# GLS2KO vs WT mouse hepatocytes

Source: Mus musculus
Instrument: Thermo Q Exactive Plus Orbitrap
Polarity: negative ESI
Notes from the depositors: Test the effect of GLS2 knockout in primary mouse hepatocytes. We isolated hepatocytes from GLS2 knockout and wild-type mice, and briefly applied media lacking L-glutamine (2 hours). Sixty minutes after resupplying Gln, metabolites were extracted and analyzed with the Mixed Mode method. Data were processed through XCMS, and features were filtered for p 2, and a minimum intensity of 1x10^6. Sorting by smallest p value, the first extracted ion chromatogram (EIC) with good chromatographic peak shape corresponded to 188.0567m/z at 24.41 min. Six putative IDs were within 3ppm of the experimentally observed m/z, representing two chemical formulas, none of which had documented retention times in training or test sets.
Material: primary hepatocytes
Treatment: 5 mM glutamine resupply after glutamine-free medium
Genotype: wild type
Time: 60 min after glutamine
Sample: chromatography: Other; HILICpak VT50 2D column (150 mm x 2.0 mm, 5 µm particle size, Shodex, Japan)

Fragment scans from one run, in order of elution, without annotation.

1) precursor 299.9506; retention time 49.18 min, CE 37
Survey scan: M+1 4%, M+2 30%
98.9491:100
126.9052:12

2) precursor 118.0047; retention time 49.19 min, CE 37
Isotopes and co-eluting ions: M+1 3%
61.0516:9
65.9983:17
77.9336:10
118.0044:100

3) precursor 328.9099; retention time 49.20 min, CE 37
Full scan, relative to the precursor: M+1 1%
98.9492:8
126.9051:100

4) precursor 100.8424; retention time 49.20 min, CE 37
84.9512:100

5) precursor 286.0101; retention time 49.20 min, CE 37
53.2370:3
55.9830:3
73.0673:4
88.7238:4
98.9491:100
120.6999:4
216.5090:4

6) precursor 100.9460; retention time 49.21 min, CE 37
84.9513:5
100.9462:100

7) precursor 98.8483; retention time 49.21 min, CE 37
70.9992:14
82.9542:100

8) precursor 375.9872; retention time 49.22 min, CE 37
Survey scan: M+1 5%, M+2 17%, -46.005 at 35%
68.1728:4
77.6985:4
98.9492:100
100.9464:97
120.4159:4
126.2871:4
153.0993:4

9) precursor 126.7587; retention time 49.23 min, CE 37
126.9051:100

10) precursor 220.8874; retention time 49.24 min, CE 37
98.9491:100
220.8875:2

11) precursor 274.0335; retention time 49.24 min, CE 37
98.9491:100
100.9461:63

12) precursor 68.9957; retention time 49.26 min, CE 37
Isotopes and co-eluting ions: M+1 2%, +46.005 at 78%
50.9473:6
66.0560:6
68.9958:100

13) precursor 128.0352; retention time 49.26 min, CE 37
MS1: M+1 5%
68.4975:14
71.4070:32
71.4103:15
73.9371:10
96.6326:14
128.0353:100

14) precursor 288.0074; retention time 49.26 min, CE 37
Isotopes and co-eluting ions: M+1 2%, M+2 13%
75.9592:6
98.9490:82
100.9460:100
160.8422:54
206.0220:7

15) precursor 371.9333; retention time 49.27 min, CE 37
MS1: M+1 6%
126.9052:100

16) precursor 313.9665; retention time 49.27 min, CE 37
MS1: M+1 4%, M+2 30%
98.9492:100
126.9052:20

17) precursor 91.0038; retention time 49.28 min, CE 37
52.5482:89
66.4323:100

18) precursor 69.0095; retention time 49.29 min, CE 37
59.8637:25
69.0094:100

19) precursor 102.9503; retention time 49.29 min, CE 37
51.3786:2
79.0564:2
80.8490:2
102.9504:100

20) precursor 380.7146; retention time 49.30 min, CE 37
70.7760:3
126.9052:100
380.7149:12

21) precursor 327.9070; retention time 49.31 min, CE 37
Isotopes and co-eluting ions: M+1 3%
98.9492:2
126.9052:100

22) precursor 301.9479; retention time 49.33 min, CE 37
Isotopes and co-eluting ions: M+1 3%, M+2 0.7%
98.9490:6
100.9462:100
126.9052:17

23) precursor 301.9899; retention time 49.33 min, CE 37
98.9491:5
100.9462:100
126.9051:17

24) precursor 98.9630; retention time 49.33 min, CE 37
82.9542:100

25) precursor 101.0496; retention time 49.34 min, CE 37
84.9514:100

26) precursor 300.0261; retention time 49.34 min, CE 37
98.9492:100
126.9052:3

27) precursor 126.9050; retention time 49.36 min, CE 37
126.9051:100

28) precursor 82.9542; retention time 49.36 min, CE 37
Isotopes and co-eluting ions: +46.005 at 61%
57.3652:7
66.9591:8
71.2343:43
82.9542:100

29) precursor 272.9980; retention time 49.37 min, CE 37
66.8316:2
78.6762:2
98.9492:100
99.9534:2

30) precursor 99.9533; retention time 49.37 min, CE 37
51.1754:2
51.7800:3
70.3720:2
71.3285:12
77.5968:2
83.9582:3
99.9534:100

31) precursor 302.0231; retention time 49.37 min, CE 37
98.9491:17
100.9462:100
126.9052:5

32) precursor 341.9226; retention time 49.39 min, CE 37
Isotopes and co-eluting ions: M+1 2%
57.7636:2
71.4002:12
97.3827:3
98.6775:2
98.9491:14
110.2179:2
126.9051:100
130.5752:2
143.7402:2
239.6227:2
249.2959:3

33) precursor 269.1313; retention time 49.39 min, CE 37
62.9641:100
65.4703:5
67.7346:5
69.7190:7
75.1658:6
87.7155:6
114.3628:6
243.3317:7
269.1315:62

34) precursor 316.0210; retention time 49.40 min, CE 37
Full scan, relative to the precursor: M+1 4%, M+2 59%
98.9492:100
100.9463:21

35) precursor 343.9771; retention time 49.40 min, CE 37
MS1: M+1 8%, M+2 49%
53.5258:12
68.5547:14
70.6569:16
71.4931:78
98.9492:100
103.6774:18
158.1244:16
238.8350:18

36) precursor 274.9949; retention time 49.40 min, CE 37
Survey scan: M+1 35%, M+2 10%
55.2010:2
58.6772:2
98.9491:100
100.9462:90
104.5893:3
109.5202:2
242.4940:3

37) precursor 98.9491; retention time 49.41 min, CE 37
82.9542:4
98.9491:100

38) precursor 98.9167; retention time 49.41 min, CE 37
82.9542:100

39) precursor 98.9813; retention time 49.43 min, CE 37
82.9542:100

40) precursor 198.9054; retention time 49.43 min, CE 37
98.9492:100

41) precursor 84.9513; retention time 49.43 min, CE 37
53.0025:5
54.2065:5
84.9513:100

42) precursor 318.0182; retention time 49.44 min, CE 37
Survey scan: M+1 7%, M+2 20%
98.9491:96
100.9461:100

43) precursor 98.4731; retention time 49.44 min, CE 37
82.9541:100

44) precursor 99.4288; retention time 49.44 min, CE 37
82.9543:100

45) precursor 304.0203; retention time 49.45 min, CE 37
71.7202:5
71.7235:7
100.9461:100
126.1958:3
154.4026:4
206.5656:4

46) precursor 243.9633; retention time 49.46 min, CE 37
67.1651:3
71.4032:12
90.7912:3
98.9491:100
110.3304:3
125.7157:3

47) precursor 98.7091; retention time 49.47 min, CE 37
82.9542:100

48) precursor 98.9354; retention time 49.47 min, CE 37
82.9541:100

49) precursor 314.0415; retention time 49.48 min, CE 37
98.9491:100

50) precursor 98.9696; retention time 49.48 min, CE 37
82.9541:100

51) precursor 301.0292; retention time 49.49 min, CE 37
98.9491:100
99.7014:3
110.7362:3
136.8078:3
162.2297:3
199.4042:3
251.3960:3

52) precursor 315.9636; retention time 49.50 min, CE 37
98.9491:100
100.9462:24

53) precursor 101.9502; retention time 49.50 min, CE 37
101.9503:100
102.0566:6

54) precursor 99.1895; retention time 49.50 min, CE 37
82.9543:100

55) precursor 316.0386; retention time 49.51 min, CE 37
98.9491:100
100.9462:31

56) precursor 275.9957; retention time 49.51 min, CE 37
98.9490:2
100.9462:100
102.9506:2

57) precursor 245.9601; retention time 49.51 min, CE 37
51.9307:17
97.0185:17
98.9491:96
100.9463:100

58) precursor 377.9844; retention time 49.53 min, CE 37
73.0045:2
98.9490:3
100.9462:100
124.1543:2
139.9444:2
212.1481:2
213.7726:2
219.1387:2

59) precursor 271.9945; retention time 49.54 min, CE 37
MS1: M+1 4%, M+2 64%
98.9491:100

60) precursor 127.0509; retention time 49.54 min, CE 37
126.9051:100
127.0494:1

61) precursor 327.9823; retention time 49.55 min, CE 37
98.9492:4
126.9052:100

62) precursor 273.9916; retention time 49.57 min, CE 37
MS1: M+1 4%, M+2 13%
98.9490:100
100.9461:83

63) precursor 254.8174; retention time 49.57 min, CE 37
126.9051:100
254.8178:10

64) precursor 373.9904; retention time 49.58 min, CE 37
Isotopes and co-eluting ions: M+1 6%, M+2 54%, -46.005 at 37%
98.9491:100

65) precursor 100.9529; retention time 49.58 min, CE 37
84.9513:100

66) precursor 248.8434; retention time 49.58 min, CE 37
98.9492:100
126.9050:10
248.8433:18

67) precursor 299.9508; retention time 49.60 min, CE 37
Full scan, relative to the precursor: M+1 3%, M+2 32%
82.9541:2
98.9491:100
126.9051:6

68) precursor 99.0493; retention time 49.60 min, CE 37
82.9543:100

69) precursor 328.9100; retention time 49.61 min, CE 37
98.9492:17
126.9051:100

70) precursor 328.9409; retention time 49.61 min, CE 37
98.9492:18
126.9052:100

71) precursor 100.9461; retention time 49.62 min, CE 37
84.9512:4
100.9461:100

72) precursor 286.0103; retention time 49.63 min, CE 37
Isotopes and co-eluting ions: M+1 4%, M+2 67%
52.1626:3
52.5213:3
66.5136:4
71.4793:7
71.4830:9
74.2920:3
97.3895:3
98.9491:100
126.9051:7

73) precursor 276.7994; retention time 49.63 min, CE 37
126.9052:100
276.7996:76

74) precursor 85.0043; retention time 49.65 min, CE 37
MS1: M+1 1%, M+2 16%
56.9192:5
57.9933:10
72.3941:12
85.0045:100

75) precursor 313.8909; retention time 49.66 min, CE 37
82.9540:2
98.9492:100
126.9052:68

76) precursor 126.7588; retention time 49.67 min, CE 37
126.9049:100

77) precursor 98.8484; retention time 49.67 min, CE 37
82.9542:100
98.8485:26

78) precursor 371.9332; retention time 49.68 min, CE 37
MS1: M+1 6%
126.9051:100

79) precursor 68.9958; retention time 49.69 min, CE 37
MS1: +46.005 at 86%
68.9957:100
69.0095:44

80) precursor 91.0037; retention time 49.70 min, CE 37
59.5475:14
62.5026:14
63.6997:15
66.4622:14
71.0123:100

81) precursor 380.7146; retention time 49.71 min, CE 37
126.9052:100
380.7152:14

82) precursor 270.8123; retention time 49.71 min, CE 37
70.7775:11
126.9050:100

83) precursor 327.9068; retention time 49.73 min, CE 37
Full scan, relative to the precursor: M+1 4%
126.9050:100

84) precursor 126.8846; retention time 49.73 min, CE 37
126.9052:100
127.0486:1

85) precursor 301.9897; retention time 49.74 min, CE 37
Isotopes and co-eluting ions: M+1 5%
100.9462:33
102.0559:3
126.9051:100
174.0777:2

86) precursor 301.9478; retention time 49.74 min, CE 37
100.9462:31
102.0562:4
126.9052:100
174.0767:2

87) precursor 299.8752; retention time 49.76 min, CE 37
98.9491:100
126.9052:41
254.8173:3

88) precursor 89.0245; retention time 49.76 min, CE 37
56.6121:20
60.9089:21
72.9820:28
76.5037:21
89.0246:100

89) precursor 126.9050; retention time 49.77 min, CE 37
126.9051:100

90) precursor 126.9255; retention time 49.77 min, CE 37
126.9051:100
127.0482:1

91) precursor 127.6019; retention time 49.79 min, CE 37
57.4222:84
65.2706:87
113.2805:100
121.3060:78
